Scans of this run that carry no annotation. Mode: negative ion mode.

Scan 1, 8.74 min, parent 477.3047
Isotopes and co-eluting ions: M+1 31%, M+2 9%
477.3041:100 477.3619:6

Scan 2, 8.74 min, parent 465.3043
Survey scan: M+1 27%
126.9049:53 378.3480:3 389.2520:29 390.2509:4 407.2657:62 465.3050:100

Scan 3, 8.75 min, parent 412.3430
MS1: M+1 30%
334.3088:100

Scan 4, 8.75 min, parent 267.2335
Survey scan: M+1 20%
267.2353:100

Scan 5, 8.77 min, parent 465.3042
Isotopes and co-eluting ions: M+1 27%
126.9046:85 387.2673:4 389.2553:47 405.2822:6 407.2649:59 465.3044:100

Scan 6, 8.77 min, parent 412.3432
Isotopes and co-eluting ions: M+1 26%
394.2345:100

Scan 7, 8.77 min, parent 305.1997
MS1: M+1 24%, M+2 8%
219.0888:95 220.0897:15 289.1669:75 290.1687:24 305.1998:100

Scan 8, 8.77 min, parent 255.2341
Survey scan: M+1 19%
255.2329:100

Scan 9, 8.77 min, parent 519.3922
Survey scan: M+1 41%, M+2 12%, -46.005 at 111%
474.3779:100

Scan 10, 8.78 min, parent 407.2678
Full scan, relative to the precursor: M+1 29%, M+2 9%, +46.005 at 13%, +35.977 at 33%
152.9691:11 381.4224:9 389.2554:100 390.2583:19 391.2607:10 407.2630:43

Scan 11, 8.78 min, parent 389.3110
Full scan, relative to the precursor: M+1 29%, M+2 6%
329.2780:100

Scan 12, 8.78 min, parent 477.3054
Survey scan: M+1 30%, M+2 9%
126.9060:7 436.2588:6 477.3046:100

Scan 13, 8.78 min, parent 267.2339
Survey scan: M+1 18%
267.2331:100

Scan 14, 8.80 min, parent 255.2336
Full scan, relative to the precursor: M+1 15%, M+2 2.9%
141.0202:11 255.2321:100

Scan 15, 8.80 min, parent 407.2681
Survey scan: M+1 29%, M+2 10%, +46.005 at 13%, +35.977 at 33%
335.3578:12 389.2573:100 390.2550:31 391.2552:12 407.2682:23

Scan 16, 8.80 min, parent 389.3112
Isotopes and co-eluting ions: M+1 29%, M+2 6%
329.2887:100

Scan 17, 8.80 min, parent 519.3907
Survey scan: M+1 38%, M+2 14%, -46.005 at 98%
473.3867:100

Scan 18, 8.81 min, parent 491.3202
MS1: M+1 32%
491.3204:100

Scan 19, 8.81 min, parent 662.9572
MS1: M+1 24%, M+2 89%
126.9051:100

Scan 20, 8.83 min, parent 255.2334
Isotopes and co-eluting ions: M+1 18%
255.2333:100

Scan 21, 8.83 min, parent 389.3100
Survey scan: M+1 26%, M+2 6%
126.9053:100

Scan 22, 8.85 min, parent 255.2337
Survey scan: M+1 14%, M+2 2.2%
255.2336:100

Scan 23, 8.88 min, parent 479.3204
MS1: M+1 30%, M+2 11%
126.9033:6 477.3057:4 479.3197:100

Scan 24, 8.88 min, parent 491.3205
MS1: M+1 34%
491.3211:100

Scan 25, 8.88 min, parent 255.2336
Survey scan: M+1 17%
217.4314:2 255.2336:100

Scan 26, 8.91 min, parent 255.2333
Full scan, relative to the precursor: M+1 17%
255.2329:100 255.2550:1

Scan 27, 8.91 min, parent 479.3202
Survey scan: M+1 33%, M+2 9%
126.9052:3 477.3073:3 479.3195:100

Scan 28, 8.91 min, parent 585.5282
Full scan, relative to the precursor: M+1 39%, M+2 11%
255.2331:100 256.2373:17

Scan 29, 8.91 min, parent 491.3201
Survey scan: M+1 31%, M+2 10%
126.9070:14 491.3202:100

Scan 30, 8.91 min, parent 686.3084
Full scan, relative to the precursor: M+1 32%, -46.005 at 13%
126.9032:83 312.2929:39 641.5704:100

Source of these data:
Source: Asparagopsis taxiformis
MS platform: Bruker timsTOF
Extract: crude extract
Sampling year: 2022
Material: gametophyte thalli
Time: Spring
This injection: chromatography: Reversed phase; Phenomenex Kinetex C18 (50 x 2.1mm,1.7um); fractiontype: Crude
Study: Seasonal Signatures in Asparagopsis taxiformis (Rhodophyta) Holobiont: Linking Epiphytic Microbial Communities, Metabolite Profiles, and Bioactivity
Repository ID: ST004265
